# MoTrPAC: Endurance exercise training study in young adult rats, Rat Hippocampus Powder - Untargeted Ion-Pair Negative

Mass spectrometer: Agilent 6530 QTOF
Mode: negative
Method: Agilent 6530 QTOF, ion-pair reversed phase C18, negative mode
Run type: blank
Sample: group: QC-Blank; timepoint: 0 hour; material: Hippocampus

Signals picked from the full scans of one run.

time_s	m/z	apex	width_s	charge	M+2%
938	718.416	7.0e2	7	-	-
939	443.238	7.9e2	9	-	-
940	364.212	1.7e3	8	-	-
940	446.213	1.1e3	6	-	-
940	241.217	7.1e2	14	-	-
941	827.784	1.1e3	41	-	-
941	464.287	1.1e3	19	-	-
941	919.021	1.0e3	45	-	-
941	1151.911	1.0e3	54	-	-
941	115.921	5.7e2	12	-	-
942	571.338	1.6e3	10	-	-
942	63.994	7.1e2	11	-	-
942	718.410	6.4e2	9	-	-
942	976.973	6.2e2	23	-	-
942	449.187	6.0e2	5	-	-
943	1173.955	1.0e3	53	-	-
943	826.016	9.5e2	84	-	-
943	1139.675	8.2e2	37	-	-
943	546.281	7.6e2	17	-	-
943	997.750	6.8e2	7	-	-
943	61.843	6.0e2	12	-	-
943	1082.211	5.4e2	10	-	-
944	749.064	6.6e2	21	-	-
944	678.263	5.6e2	11	-	-
945	540.367	1.0e3	13	-	-
945	896.979	9.8e2	16	-	-
945	825.601	6.8e2	29	-	-
945	658.832	6.7e2	11	-	-
945	764.084	5.6e2	11	-	-
946	883.615	8.2e2	36	-	-
946	328.197	6.9e2	11	-	-
946	552.374	6.6e2	13	-	-
946	968.719	6.5e2	18	-	-
946	340.204	5.8e2	5	-	-
947	582.378	1.3e3	10	-	-
947	377.190	9.5e2	8	-	-
947	339.301	6.1e2	6	-	-
947	706.550	5.6e2	14	-	-
948	998.747	1.3e3	55	-	-
948	496.306	1.1e3	10	-	-
948	472.257	7.7e2	12	-	-
949	1039.230	1.6e3	18	-	-
950	1083.723	1.4e3	55	-	-
950	1165.926	1.4e3	53	-	-
950	1004.000	1.2e3	58	-	-
950	912.764	1.1e3	39	-	-
950	548.347	9.5e2	4	-	-
950	683.944	9.1e2	12	-	-
950	799.764	7.7e2	26	-	-
950	572.317	7.1e2	9	-	-
950	761.593	6.9e2	13	-	-
950	692.419	6.5e2	9	-	-
951	1080.949	1.0e3	87	-	-
951	917.086	8.8e2	7	-	-
951	869.065	7.6e2	66	-	-
951	880.631	6.5e2	7	-	-
951	628.320	5.8e2	11	-	-
952	494.330	1.3e3	10	-	-
952	569.357	1.1e3	18	-	-
952	508.313	7.7e2	8	-	-
952	793.579	6.4e2	13	-	-
953	954.254	1.4e3	42	-	-
953	1066.933	1.1e3	20	-	-
953	633.047	8.6e2	21	-	-
953	775.584	6.5e2	11	-	-
953	382.129	5.8e2	4	-	-
954	846.527	7.1e2	19	-	-
954	794.578	7.0e2	17	-	-
955	981.956	1.2e3	11	-	-
956	764.554	1.0e3	20	-	-
956	913.767	8.2e2	10	-	-
956	61.846	7.4e2	19	-	-
956	774.585	7.0e2	24	-	-
956	1063.125	6.9e2	15	-	-
957	1167.696	1.3e3	63	1	-
957	568.315	1.0e3	34	-	-
957	570.339	8.6e2	12	-	-
957	1071.187	6.8e2	8	-	-
957	630.515	6.2e2	9	-	-
957	812.588	5.4e2	9	-	-
958	570.329	1.3e3	9	-	-
958	828.791	1.2e3	56	-	-
958	480.308	1.0e3	9	-	-
958	681.977	7.0e2	17	-	-
958	511.017	5.6e2	23	-	-
959	729.596	9.3e2	26	-	-
959	499.362	7.9e2	8	-	-
959	1111.207	7.2e2	47	-	-
960	1082.719	1.4e3	48	-	-
960	491.323	1.2e3	9	-	-
960	869.569	1.0e3	28	-	-
960	869.274	1.0e3	24	-	-
960	807.622	6.5e2	18	-	-
960	733.601	6.5e2	15	-	-
960	467.291	5.9e2	10	-	-
960	664.383	5.7e2	7	-	-
961	1088.977	1.1e3	65	-	-
961	1024.004	7.4e2	21	-	-
961	955.967	5.6e2	17	-	-
962	1095.215	1.7e3	7	-	-
